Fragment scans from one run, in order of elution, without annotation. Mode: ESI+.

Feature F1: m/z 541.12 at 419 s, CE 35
**intense** 339.09	343.67	460.58	523.91
**moderate** 335.00	371.99	379.24	406.94	411.95	423.65	465.69	472.90	523.18
**faint** 210.11	298.46	350.89	364.79	468.01

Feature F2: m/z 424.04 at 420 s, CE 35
**intense** 259.19	277.08	295.19	349.16
**moderate** 244.05	292.98	307.12	308.32	347.92	377.30	378.00	405.43	406.18	407.23
**faint** 186.21	278.12	345.99	362.10

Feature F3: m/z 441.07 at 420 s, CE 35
**intense** 312.08	377.17	423.33
**moderate** 179.24	302.04	307.04	343.97	366.00	424.00
**faint** 199.13	226.25	227.21	244.22	245.11	279.35	298.37	359.02	394.82

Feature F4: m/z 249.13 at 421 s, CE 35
**intense** 118.18
**moderate** 173.05
**faint** 72.23	115.14	117.25	231.07

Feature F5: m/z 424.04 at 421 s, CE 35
**intense** 259.20	276.96	293.04	295.04	333.99	344.00	349.13	392.05	405.90
**moderate** 181.98	277.75	313.03	330.23	348.35	356.02	359.09	360.21	387.92

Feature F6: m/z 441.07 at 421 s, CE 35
**intense** 377.17	423.01
**moderate** 179.23	263.09	302.07	307.09	311.98	343.94	359.13	365.85	423.83
**faint** 161.91	181.30	199.17	244.10	245.15	332.89	342.79

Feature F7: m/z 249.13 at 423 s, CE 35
**intense** 118.24
**moderate** 115.04	173.12
**faint** 72.28	117.31	231.07

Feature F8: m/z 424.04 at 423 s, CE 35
**intense** 259.15	277.00	294.98
**moderate** 292.76	293.38	308.07	330.58	343.64	349.05	356.03	360.16	380.03	395.27	406.09
**faint** 152.69	307.31	364.35	405.12

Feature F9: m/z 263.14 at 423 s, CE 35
**intense** 118.16	146.08	245.03
**moderate** 132.08	227.12	227.98	246.06
**faint** 130.21	134.20	147.05	199.21	216.97

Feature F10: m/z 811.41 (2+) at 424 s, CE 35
**intense** 736.62
**moderate** 666.06	679.83	680.51	722.70	737.48	788.16	793.31	1164.57	1165.63
**faint** 727.94	788.98	994.43	1065.50	1066.57	1166.59	1221.76	1222.66

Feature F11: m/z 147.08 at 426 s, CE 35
**intense** 130.10

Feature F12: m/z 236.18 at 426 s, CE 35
**intense** 86.16	87.14
**faint** 166.26

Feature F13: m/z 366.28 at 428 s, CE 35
**intense** 249.03
**moderate** 173.07	204.13	321.98	349.11
**faint** 185.29	202.91	219.21	236.97	243.20	248.31	255.39	275.16	276.02	291.01	301.94	306.22	357.86

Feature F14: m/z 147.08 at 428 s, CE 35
**intense** 130.08

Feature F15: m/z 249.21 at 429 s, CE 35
**intense** 118.14	173.04
**moderate** 115.11	117.04
**faint** 72.26	101.13	114.49	174.98	231.00

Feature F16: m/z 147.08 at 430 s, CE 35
**intense** 130.10

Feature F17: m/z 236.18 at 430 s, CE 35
**intense** 86.18	87.17
**faint** 166.19

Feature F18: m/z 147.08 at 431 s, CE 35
**intense** 130.11
**faint** 101.13

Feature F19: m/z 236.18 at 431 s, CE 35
**intense** 86.17	87.17
**faint** 166.22

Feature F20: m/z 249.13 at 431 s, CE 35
**intense** 118.22	173.26
**moderate** 115.08	117.07	172.63	175.04	231.17
**faint** 72.17	101.10	114.41	230.42

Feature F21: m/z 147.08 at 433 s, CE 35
**intense** 130.09

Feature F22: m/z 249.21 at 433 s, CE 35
**intense** 118.21	173.09
**moderate** 115.07	117.08	230.97
**faint** 72.23	101.14	175.01

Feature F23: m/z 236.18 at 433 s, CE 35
**intense** 86.16	87.28
**faint** 166.17	218.13

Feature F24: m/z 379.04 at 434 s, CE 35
**intense** 310.11	311.02

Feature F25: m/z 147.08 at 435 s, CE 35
**intense** 130.09

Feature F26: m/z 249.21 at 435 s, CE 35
**intense** 118.22	173.11
**moderate** 115.03	117.11	231.01
**faint** 101.20	175.08	193.24

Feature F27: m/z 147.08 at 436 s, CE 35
**intense** 130.10
**faint** 101.16

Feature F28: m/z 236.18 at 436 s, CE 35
**intense** 86.18	87.19

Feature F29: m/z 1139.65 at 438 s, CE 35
**intense** 1081.63	1121.61
**faint** 1010.54	1053.61	1111.61

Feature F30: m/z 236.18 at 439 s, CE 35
**intense** 86.16	87.15
**faint** 166.21

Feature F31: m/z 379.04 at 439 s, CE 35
**intense** 310.95
**moderate** 309.96

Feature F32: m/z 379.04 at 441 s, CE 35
**intense** 310.03	310.98

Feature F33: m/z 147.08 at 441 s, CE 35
**intense** 130.04
**faint** 101.20

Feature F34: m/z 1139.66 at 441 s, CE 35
**intense** 1081.62	1121.64
**faint** 1010.53	1053.67	1111.62

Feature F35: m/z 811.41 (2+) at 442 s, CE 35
**intense** 680.09	736.59
**moderate** 666.07	680.95	737.44	788.15	1164.52	1165.55
**faint** 722.36	723.02	788.93	793.40	794.16	802.10	1065.55	1066.56	1221.56	1222.60

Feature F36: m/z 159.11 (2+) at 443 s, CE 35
**intense** 141.09
**moderate** 138.37	142.18
**faint** 72.27	77.12	97.16	102.20	103.24	113.15	114.21	116.19	117.18	118.22	127.18	130.49	131.20	150.43

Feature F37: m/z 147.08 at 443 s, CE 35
**intense** 130.12

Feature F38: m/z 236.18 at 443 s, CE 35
**intense** 86.14	87.18
**faint** 166.09

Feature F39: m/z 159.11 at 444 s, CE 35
**intense** 141.22
**moderate** 142.19
**faint** 72.15	97.15	102.09	103.29	113.20	114.27	115.49	117.15	127.09	131.22	138.59	149.97

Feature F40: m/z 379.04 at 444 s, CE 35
**intense** 310.96
**moderate** 309.99

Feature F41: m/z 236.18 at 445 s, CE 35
**intense** 86.15	87.23
**faint** 166.09

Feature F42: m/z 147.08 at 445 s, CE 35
**intense** 130.11

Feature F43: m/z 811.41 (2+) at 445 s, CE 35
**intense** 680.10	736.30	737.02
**moderate** 666.18	680.95	722.68	787.80	788.58	1164.53	1165.51
**faint** 793.16	801.65	994.42	1065.42	1066.45	1166.58	1221.54	1222.52

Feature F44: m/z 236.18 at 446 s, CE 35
**intense** 86.18	87.19
**faint** 166.20

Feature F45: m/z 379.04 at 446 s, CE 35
**intense** 311.00
**moderate** 310.00

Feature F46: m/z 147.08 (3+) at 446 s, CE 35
**intense** 130.10
**faint** 101.19

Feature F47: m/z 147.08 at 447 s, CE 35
**intense** 130.08

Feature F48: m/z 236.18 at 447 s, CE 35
**intense** 86.16	87.19
**faint** 166.06

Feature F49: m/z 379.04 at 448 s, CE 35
**intense** 310.96
**moderate** 310.00

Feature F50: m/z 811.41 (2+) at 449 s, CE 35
**intense** 680.12	736.49	737.20
**moderate** 666.62	680.96	722.74	728.04	788.49	793.12	1065.45	1066.44	1164.48	1165.53	1222.58
**faint** 665.89	787.81	794.08	1221.57

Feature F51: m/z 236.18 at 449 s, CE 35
**intense** 86.15	87.17
**faint** 166.19

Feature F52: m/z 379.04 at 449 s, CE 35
**intense** 310.92
**moderate** 309.92

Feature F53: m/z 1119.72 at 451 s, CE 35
**intense** 667.41	722.44	796.58	944.46	948.79
**moderate** 818.29

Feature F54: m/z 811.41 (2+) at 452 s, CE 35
**intense** 680.03	736.28	737.06
**moderate** 666.49	680.98	723.11	788.16	793.12	1065.48	1164.52	1165.58	1221.54	1222.66
**faint** 665.78	722.32	793.94	801.86	994.41

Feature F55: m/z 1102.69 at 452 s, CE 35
**intense** 647.24	665.23	666.25
**moderate** 485.36	486.25	648.27	892.30	1043.57	1044.63	1083.70	1084.60
**faint** 504.31	598.35	607.26	608.28	891.29	988.60	1074.47

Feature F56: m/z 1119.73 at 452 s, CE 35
**intense** 1021.59

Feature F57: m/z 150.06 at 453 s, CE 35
**intense** 133.04
**moderate** 104.17

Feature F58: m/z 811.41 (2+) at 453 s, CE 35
**intense** 680.53	736.67
**moderate** 666.07	679.80	722.72	737.51	788.23	793.55	1164.69	1165.63
**faint** 666.97	723.58	727.95	789.10	1065.43	1066.46	1221.71	1222.60

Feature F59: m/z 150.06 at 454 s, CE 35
**intense** 133.08
**moderate** 104.11

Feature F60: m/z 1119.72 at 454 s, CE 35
**intense** 1101.18
**moderate** 666.49	776.06	822.30	887.93	897.23	1060.80
**faint** 1075.85

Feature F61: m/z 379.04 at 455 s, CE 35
**intense** 310.98
**moderate** 310.00

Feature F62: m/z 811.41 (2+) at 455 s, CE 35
**intense** 680.33	736.76
**moderate** 666.19	723.00	737.46	788.22	793.62	1164.56	1165.56
**faint** 308.19	728.15	788.91	801.95	1065.48	1066.53	1166.54	1221.61	1222.53

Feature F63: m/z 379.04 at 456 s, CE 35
**intense** 310.03	310.97

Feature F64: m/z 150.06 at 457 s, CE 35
**intense** 133.08
**moderate** 104.15

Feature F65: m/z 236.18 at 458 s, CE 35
**intense** 86.17	87.24
**faint** 166.21

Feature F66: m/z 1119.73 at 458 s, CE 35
**intense** 775.83

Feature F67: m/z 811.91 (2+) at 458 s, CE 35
**intense** 680.26	736.78	737.51
**moderate** 666.50	681.01	722.88	788.57	793.67	802.22	1165.59
**faint** 723.61	728.51	995.46	1065.55	1066.62	1164.53	1166.59	1222.59

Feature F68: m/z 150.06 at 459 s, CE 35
**intense** 133.05
**moderate** 104.16

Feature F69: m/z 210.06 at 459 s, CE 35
**intense** 193.05
**moderate** 192.44
**faint** 175.07

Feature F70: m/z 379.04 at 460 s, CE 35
**intense** 310.04	310.97

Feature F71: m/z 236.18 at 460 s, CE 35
**intense** 86.14	87.18
**faint** 166.20

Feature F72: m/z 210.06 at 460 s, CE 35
**intense** 192.91
**faint** 175.06

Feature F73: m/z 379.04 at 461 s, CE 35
**intense** 310.97
**moderate** 309.98

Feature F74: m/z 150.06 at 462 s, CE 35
**intense** 104.09	133.01

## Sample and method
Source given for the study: Brassica oleracea var. capitata
Instrument: LTQ-FT (Thermo Fisher Scientific)
Sample: treatment: 0t compost; tissue: leaf; cultivar: YR Seisyun; organism: Brassica oleracea var. capitata
Data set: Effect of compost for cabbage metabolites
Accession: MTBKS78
